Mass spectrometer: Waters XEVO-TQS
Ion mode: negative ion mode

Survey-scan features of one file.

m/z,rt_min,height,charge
236.296,8.19,1.3e8,-
236.232,8.19,1.3e8,-
236.168,8.19,1.3e8,-
236.104,8.19,1.3e8,-
235.784,8.19,1.3e8,-
235.720,8.19,1.3e8,-
235.656,8.19,1.3e8,-
235.592,8.19,1.3e8,-
235.528,8.19,1.3e8,-
235.464,8.19,1.3e8,-
235.848,8.19,1.3e8,-
236.040,8.19,1.3e8,-
235.976,8.19,1.3e8,-
235.912,8.19,1.3e8,-
114.656,8.19,1.8e7,-
196.860,8.36,6.0e7,-
196.988,8.36,6.0e7,-
197.052,8.36,5.8e7,-
196.796,8.36,5.6e7,-
196.924,8.36,5.6e7,-
197.116,8.36,5.6e7,-
197.180,8.36,5.1e7,-
196.732,8.36,4.9e7,-
196.668,8.36,4.6e7,-
197.244,8.36,4.1e7,-
196.604,8.36,3.6e7,-
196.540,8.36,3.1e7,-
196.476,8.36,2.9e7,-
197.308,8.36,2.4e7,-
196.412,8.36,2.3e7,-
190.906,8.50,1.4e7,-
190.970,8.50,1.3e7,-
248.844,8.54,1.6e7,-
248.908,8.58,1.6e7,-
265.041,8.63,9.2e7,-
264.913,8.63,9.2e7,-
264.657,8.63,9.1e7,-
264.849,8.63,9.1e7,-
264.721,8.63,9.0e7,-
264.977,8.63,8.9e7,-
264.785,8.63,8.8e7,-
264.593,8.63,8.5e7,-
265.105,8.63,8.0e7,-
265.169,8.63,7.7e7,-
265.233,8.63,5.6e7,-
265.297,8.63,4.5e7,-
265.361,8.63,2.5e7,-
230.855,8.80,6.9e7,-
230.663,8.80,5.0e7,-
231.239,8.80,4.9e7,-
231.303,8.80,4.1e7,-
95.064,11.88,1.3e7,-
95.000,12.01,1.6e7,-
95.192,12.01,1.4e7,-
94.808,12.01,1.3e7,-
94.936,12.01,1.3e7,-
95.128,12.01,1.3e7,-
94.872,12.14,1.3e7,-
